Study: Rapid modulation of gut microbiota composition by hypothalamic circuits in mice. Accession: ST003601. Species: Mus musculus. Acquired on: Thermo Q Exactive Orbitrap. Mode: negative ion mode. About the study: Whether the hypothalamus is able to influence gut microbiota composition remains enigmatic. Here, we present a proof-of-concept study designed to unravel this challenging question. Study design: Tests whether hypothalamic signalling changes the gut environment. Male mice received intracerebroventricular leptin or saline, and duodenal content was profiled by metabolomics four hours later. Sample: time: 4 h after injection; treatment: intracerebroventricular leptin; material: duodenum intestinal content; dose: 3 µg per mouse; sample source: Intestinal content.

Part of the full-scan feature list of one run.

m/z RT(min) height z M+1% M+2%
280.0860 9.01 6.8e4 - - -
427.1754 9.01 5.0e4 - - -
125.9302 9.01 4.9e4 - - -
91.0195 9.01 4.2e4 - - -
348.1603 9.07 5.5e5 - - -
384.1369 9.07 5.3e5 - - -
248.1141 9.07 4.3e5 - - -
284.0905 9.07 4.2e5 - - -
458.2624 9.07 2.8e5 - - -
428.2518 9.07 2.2e5 - - -
528.2858 9.12 7.3e5 - - -
484.2775 9.12 4.2e5 - - -
301.0961 9.12 2.6e5 - - -
288.9751 9.12 2.4e5 - - -
386.1336 9.12 1.8e5 - - -
494.2384 9.12 1.6e5 - - -
481.2434 9.12 1.2e5 - - -
472.2415 9.12 1.1e5 - - -
286.0878 9.12 1.1e5 - - -
502.2876 9.12 9.6e4 - - -
205.0362 9.12 5.9e4 - - -
186.0183 9.18 8.3e5 1 11 -
302.1722 9.18 6.2e5 - - -
338.1489 9.18 5.8e5 - - -
401.2044 9.18 5.2e5 - - -
154.0588 9.18 5.0e5 - - -
389.1681 9.18 4.7e5 - - -
262.0134 9.18 4.6e5 - - -
356.1579 9.18 4.4e5 - - -
221.9034 9.18 4.3e5 - - -
192.0345 9.18 4.2e5 1 11 -
500.2723 9.18 4.1e5 - - -
123.9504 9.18 4.1e5 - - -
208.9865 9.18 2.7e5 - - -
407.2073 9.18 2.1e5 - - -
245.0127 9.18 2.1e5 - - -
284.1616 9.18 2.0e5 - - -
90.9805 9.18 1.9e5 - - -
228.0107 9.18 1.9e5 - - -
261.0250 9.18 1.9e5 - - -
599.3405 9.18 1.9e5 - - -
340.1458 9.18 1.8e5 - - -
288.1567 9.18 1.8e5 - - -
445.2669 9.18 1.7e5 - - -
134.8959 9.18 1.5e5 - - -
273.1647 9.18 1.4e5 - - -
304.0669 9.18 1.2e5 - - -
160.8359 9.18 1.2e5 - - -
381.2145 9.18 1.1e5 - - -
177.0349 9.18 1.0e5 - - -
290.0991 9.18 9.6e4 - - -
230.0075 9.18 6.8e4 - - -
136.8930 9.18 6.3e4 - - -
88.9886 9.18 4.3e4 - - -
309.1127 9.23 9.3e5 - - -
210.9322 9.23 7.8e5 - - -
80.9775 9.23 3.9e5 - - -
275.0537 9.23 3.8e5 - - -
80.9716 9.23 1.6e5 - - -
94.9260 9.23 1.3e5 - - -
369.2149 9.23 1.2e5 - - -
320.1387 9.23 1.0e5 - - -
166.0651 9.23 9.2e4 - - -
159.8463 9.23 8.2e4 - - -
125.9477 9.28 9.2e5 - - -
248.9795 9.28 8.5e5 - - -
301.9826 9.28 7.1e5 - - -
74.9404 9.28 6.0e5 - - -
108.9211 9.28 5.4e5 - - -
106.9239 9.28 5.2e5 - - -
246.9824 9.28 5.2e5 - - -
462.9893 9.28 5.0e5 - - -
250.9765 9.28 4.8e5 - - -
303.9797 9.28 4.7e5 - - -
91.9674 9.28 3.6e5 - - -
464.9865 9.28 3.6e5 - - -
127.9448 9.28 2.6e5 - - -
305.9768 9.28 2.4e5 - - -
110.9182 9.28 1.7e5 - - -
92.9287 9.28 1.6e5 - - -
386.1494 9.28 1.1e5 - - -
80.9557 9.28 1.1e5 - - -
467.3017 9.28 6.4e4 - - -
317.0647 9.34 5.1e5 - - -
80.9779 9.34 4.9e5 - - -
82.9795 9.34 3.9e5 - - -
185.0231 9.34 2.5e5 - - -
80.9787 9.34 1.6e5 - - -
80.9945 9.34 1.5e5 - - -
153.8698 9.34 1.4e5 - - -
80.9793 9.34 1.1e5 - - -
164.0131 9.34 9.3e4 - - -
389.2466 9.34 8.6e4 - - -
401.1841 9.34 8.0e4 - - -
202.9526 9.34 7.6e4 - - -
82.9924 9.34 6.1e4 - - -
354.1619 9.39 5.6e5 - - -
168.9823 9.39 5.3e5 - - -
218.0675 9.39 5.2e5 - - -
295.1067 9.39 4.4e5 - - -
80.9657 9.39 2.9e5 - - -
334.1445 9.39 2.8e5 - - -
132.9556 9.39 1.5e5 - - -
297.1037 9.39 1.4e5 - - -
361.1556 9.39 1.4e5 - - -
177.9139 9.39 9.6e4 - - -
209.0613 9.39 9.4e4 - - -
391.1760 9.39 7.9e4 - - -
345.1421 9.39 5.1e4 - - -
223.0860 9.44 7.9e5 - - -
165.0349 9.44 6.1e5 - - -
209.0673 9.44 5.6e5 - - -
221.9033 9.44 5.6e5 - - -
259.8160 9.44 5.5e5 - - -
201.8029 9.44 5.3e5 - - -
82.9545 9.44 4.4e5 - - -
245.9843 9.44 4.0e5 - - -
228.0003 9.44 3.8e5 - - -
91.0274 9.44 3.2e5 - - -
355.1989 9.44 2.5e5 - - -
136.8644 9.44 2.3e5 - - -
296.0831 9.44 2.1e5 - - -
223.9006 9.44 2.0e5 - - -
193.8163 9.44 1.9e5 - - -
182.9972 9.44 1.6e5 - - -
211.0021 9.44 1.6e5 - - -
417.2359 9.44 1.4e5 - - -
219.8458 9.44 1.1e5 - - -
258.8188 9.44 1.1e5 - - -
253.8269 9.44 1.1e5 - - -
350.1491 9.44 9.9e4 - - -
212.9992 9.44 8.2e4 - - -
205.8404 9.44 8.2e4 - - -
213.1251 9.44 5.6e4 - - -
327.0940 9.44 4.4e4 - - -
132.8691 9.50 9.0e5 - - -
411.1476 9.50 7.4e5 - - -
187.8618 9.50 7.0e5 - - -
459.2462 9.50 6.1e5 1 21 -
375.1708 9.50 5.5e5 - - -
134.8663 9.50 4.9e5 - - -
189.8589 9.50 3.7e5 - - -
272.0621 9.50 3.2e5 - - -
289.0693 9.50 2.5e5 - - -
225.0831 9.50 2.1e5 - - -
495.2223 9.50 2.0e5 - - -
169.0516 9.50 2.0e5 - - -
200.9557 9.50 1.9e5 - - -
83.0256 9.50 1.7e5 - - -
256.8220 9.50 1.6e5 - - -
162.8331 9.50 1.5e5 - - -
103.0048 9.50 1.1e5 - - -
451.2190 9.50 9.7e4 - - -
207.8373 9.50 9.4e4 - - -
84.0096 9.50 8.8e4 - - -
180.9007 9.50 6.3e4 - - -
124.0164 9.50 6.0e4 - - -
197.0231 9.50 5.2e4 - - -
330.1672 9.55 5.2e5 - - -
415.2201 9.55 4.4e5 1 17 -
228.9992 9.55 2.8e5 - - -
480.2226 9.55 1.5e5 - - -
267.1115 9.55 1.5e5 - - -
299.0987 9.55 1.3e5 - - -
472.1839 9.55 8.6e4 - - -
425.1988 9.55 7.2e4 - - -
84.9437 9.55 5.4e4 - - -
387.2253 9.61 8.9e5 - - -
82.9546 9.61 8.6e5 - - -
130.9585 9.61 6.9e5 - - -
128.9343 9.61 6.7e5 - - -
111.0213 9.61 5.6e5 - - -
338.1491 9.61 5.5e5 1 17 -
290.1181 9.61 5.2e5 - - -
320.1289 9.61 4.2e5 - - -
86.0001 9.61 3.9e5 - - -
281.0909 9.61 3.8e5 - - -
328.9943 9.61 3.3e5 - - -
142.9998 9.61 3.2e5 - - -
255.0577 9.61 3.2e5 - - -
444.2465 9.61 3.2e5 - - -
460.2207 9.61 3.1e5 - - -
414.2360 9.61 2.9e5 - - -
344.1834 9.61 2.2e5 - - -
84.9518 9.61 2.2e5 - - -
328.1881 9.61 1.9e5 - - -
326.0949 9.61 1.9e5 - - -
248.9220 9.61 1.9e5 - - -
170.8719 9.61 1.7e5 - - -
336.1567 9.61 1.6e5 - - -
230.9986 9.61 1.5e5 - - -
66.0098 9.61 1.5e5 - - -
496.1985 9.61 1.5e5 - - -
450.2123 9.61 1.4e5 - - -
235.9539 9.61 9.3e4 - - -
88.9886 9.61 9.0e4 - - -
501.2680 9.61 8.9e4 - - -
303.1756 9.61 8.7e4 - - -
72.9933 9.61 8.5e4 - - -
569.0981 9.61 7.9e4 - - -
490.2311 9.61 7.1e4 - - -
121.0056 9.61 5.7e4 - - -
118.9054 9.61 5.4e4 - - -
173.0829 9.61 4.6e4 - - -
403.2203 9.66 8.1e5 - - -
254.0155 9.66 7.4e5 1 7 -
642.3485 9.66 7.3e5 - - -
439.1969 9.66 5.0e5 - - -
512.2690 9.66 4.5e5 - - -
133.0102 9.66 4.3e5 - - -
559.3100 9.66 3.2e5 - - -
515.2863 9.66 3.0e5 - - -
99.0097 9.66 2.5e5 - - -
135.9722 9.66 2.4e5 - - -
457.2051 9.66 2.3e5 - - -
498.2894 9.66 1.9e5 - - -
393.1913 9.66 1.8e5 - - -
386.1686 9.66 1.8e5 - - -
585.3254 9.66 1.2e5 - - -
472.2415 9.66 1.0e5 - - -
132.9741 9.66 8.7e4 - - -
133.0240 9.66 7.7e4 - - -
238.0210 9.66 6.5e4 - - -
178.9782 9.66 5.2e4 - - -
115.0414 9.66 4.8e4 - - -
138.8614 9.66 4.3e4 - - -
357.2147 9.71 8.1e5 - - -
334.1445 9.71 7.5e5 - - -
406.1949 9.71 6.6e5 - - -
150.0242 9.71 5.1e5 - - -
470.2620 9.71 4.4e5 - - -
294.1232 9.71 3.7e5 - - -
314.1723 9.71 3.5e5 - - -
132.9932 9.71 3.4e5 - - -
395.1706 9.71 3.0e5 1 22 42
130.9313 9.71 1.2e5 - - -
182.9809 9.71 1.2e5 - - -
296.1197 9.71 1.1e5 - - -
701.3074 9.71 9.2e4 - - -
144.9931 9.71 6.7e4 - - -
321.1418 9.71 5.8e4 - - -
126.0210 9.71 5.6e4 - - -
545.2931 9.77 5.9e5 - - -
68.9958 9.77 4.6e5 - - -
287.0803 9.77 4.1e5 - - -
332.1829 9.77 3.9e5 1 15 -
255.0932 9.77 2.9e5 - - -
193.9974 9.77 2.8e5 - - -
387.1677 9.77 2.7e5 - - -
280.1150 9.77 2.7e5 - - -
368.1598 9.77 2.4e5 - - -
488.2724 9.77 2.4e5 - - -
463.1869 9.77 2.3e5 - - -
190.9294 9.77 2.2e5 - - -
456.2462 9.77 2.2e5 - - -
270.1457 9.77 1.9e5 - - -
543.2777 9.77 1.2e5 - - -
277.1193 9.77 9.4e4 - - -
516.2664 9.77 8.9e4 - - -
370.1569 9.77 8.2e4 - - -
118.0061 9.77 6.0e4 - - -
134.0009 9.77 5.6e4 - - -
277.0510 9.77 5.0e4 - - -
149.9925 9.77 4.6e4 - - -
292.1302 9.82 4.0e5 - - -
585.2892 9.82 3.9e5 - - -
341.1833 9.82 3.0e5 - - -
212.0241 9.82 2.7e5 - - -
304.1304 9.82 1.7e5 - - -
481.2071 9.82 1.6e5 - - -
474.2573 9.82 1.6e5 - - -
85.0300 9.82 6.3e4 - - -
109.0420 9.82 4.2e4 - - -
259.1298 9.88 6.9e5 - - -
445.2305 9.88 5.7e5 - - -
161.0467 9.88 5.4e5 - - -
324.1334 9.88 5.3e5 - - -
119.0363 9.88 4.9e5 - - -
71.0140 9.88 4.7e5 - - -
113.0259 9.88 4.1e5 - - -
143.0362 9.88 3.6e5 - - -
101.0255 9.88 3.0e5 - - -
405.1801 9.88 2.7e5 - - -
313.0532 9.88 2.4e5 - - -
387.1886 9.88 1.8e5 - - -
351.1532 9.88 1.7e5 - - -
399.2253 9.88 1.5e5 - - -
326.1305 9.88 1.4e5 - - -
237.0257 9.88 1.0e5 - - -
502.2513 9.88 7.0e4 - - -
206.0500 9.88 4.9e4 - - -
462.2028 9.88 3.7e4 - - -
412.2202 9.93 6.3e5 - - -
359.1938 9.93 4.6e5 1 24 -
401.2042 9.93 4.1e5 - - -
91.0275 9.93 3.3e5 - - -
328.1517 9.93 3.2e5 - - -
391.1657 9.93 1.9e5 - - -
394.1621 9.93 1.6e5 - - -
486.2566 9.93 1.4e5 - - -
358.1177 9.93 1.1e5 - - -
163.0412 9.93 1.1e5 - - -
367.1570 9.93 1.1e5 - - -
413.2048 9.93 1.0e5 - - -
239.0776 9.93 7.7e4 - - -
538.1969 9.93 6.8e4 - - -
206.1040 9.93 5.3e4 - - -
426.2358 9.93 4.9e4 - - -
342.1673 9.93 4.0e4 - - -
329.1831 9.98 7.5e5 1 14 -
531.2784 9.98 5.0e5 - - -
386.2044 9.98 4.3e5 - - -
365.1595 9.98 3.6e5 - - -
302.1180 9.98 9.2e4 - - -
484.2411 9.98 6.9e4 - - -
423.2756 9.98 3.1e4 - - -
154.0466 10.04 6.1e5 - - -
404.1497 10.04 4.7e5 - - -
490.1976 10.04 1.0e5 - - -
146.9398 10.04 6.4e4 - - -
132.9749 10.04 6.3e4 - - -
302.1722 10.09 7.2e5 - - -
338.1489 10.09 4.6e5 - - -
249.0915 10.09 3.0e5 - - -
471.2573 10.09 2.0e5 - - -
340.1459 10.09 1.5e5 - - -
460.2409 10.09 1.4e5 - - -
114.0209 10.09 6.9e4 - - -
351.1441 10.14 8.1e5 1 24 -
278.1145 10.14 3.9e5 - - -
378.1633 10.14 3.4e5 - - -
389.2042 10.14 2.3e5 - - -
346.1622 10.14 2.2e5 - - -
273.0201 10.14 1.9e5 - - -
360.1780 10.14 1.8e5 - - -
390.8704 10.14 1.6e5 - - -
300.1565 10.14 1.5e5 - - -
431.2149 10.14 1.2e5 - - -
296.9814 10.14 9.2e4 - - -
96.0100 10.14 8.9e4 - - -
100.0048 10.14 4.9e4 - - -
183.0052 10.14 4.7e4 - - -
408.8812 10.14 3.7e4 - - -
232.9314 10.19 9.4e5 1 22 -
140.9874 10.19 8.3e5 - - -
245.9843 10.19 6.7e5 - - -
229.9375 10.19 5.7e5 - - -
354.1440 10.19 4.5e5 - - -
400.2205 10.19 3.4e5 - - -
133.0108 10.19 2.9e5 - - -
472.2412 10.19 2.5e5 - - -
415.2197 10.19 2.2e5 - - -
203.9373 10.19 2.1e5 - - -
186.9347 10.19 1.9e5 - - -
210.9838 10.19 1.7e5 - - -
381.1538 10.19 1.5e5 - - -
435.1890 10.19 1.5e5 - - -
425.1809 10.19 1.3e5 - - -
559.2735 10.19 1.3e5 - - -
356.1415 10.19 1.2e5 - - -
188.9427 10.19 1.1e5 - - -
157.9324 10.19 1.0e5 - - -
553.2979 10.19 6.8e4 - - -
133.0572 10.19 6.7e4 - - -
321.0875 10.19 6.6e4 - - -
129.9376 10.19 6.4e4 - - -
327.0940 10.19 5.9e4 - - -
427.1787 10.19 3.2e4 - - -
199.8057 10.25 9.4e5 - - -
195.0517 10.25 9.1e5 1 6 -
318.1672 10.25 7.4e5 1 15 -
114.0573 10.25 6.3e5 - - -
345.1784 10.25 4.3e5 - - -
68.9958 10.25 3.9e5 - - -
149.0474 10.25 3.5e5 - - -
133.0114 10.25 3.1e5 - - -
233.9303 10.25 3.0e5 - - -
249.9424 10.25 2.9e5 - - -
385.2097 10.25 2.8e5 - - -
280.1072 10.25 2.4e5 - - -
221.9033 10.25 2.3e5 - - -
158.8478 10.25 2.3e5 - - -
320.1289 10.25 2.1e5 - - -
201.8028 10.25 1.9e5 - - -
416.2155 10.25 1.5e5 - - -
184.9937 10.25 1.1e5 - - -
325.0415 10.25 1.1e5 - - -
189.8588 10.25 1.1e5 - - -
356.1053 10.25 1.0e5 - - -
166.8342 10.25 1.0e5 - - -
102.9578 10.25 9.9e4 - - -
132.9557 10.25 9.6e4 - - -
307.1262 10.25 9.3e4 - - -
142.9450 10.25 8.7e4 - - -
185.9484 10.25 8.3e4 - - -
128.0189 10.25 8.2e4 - - -
193.8161 10.25 8.0e4 - - -
302.0730 10.25 7.8e4 - - -
122.9770 10.25 7.2e4 - - -
223.9006 10.25 6.5e4 - - -
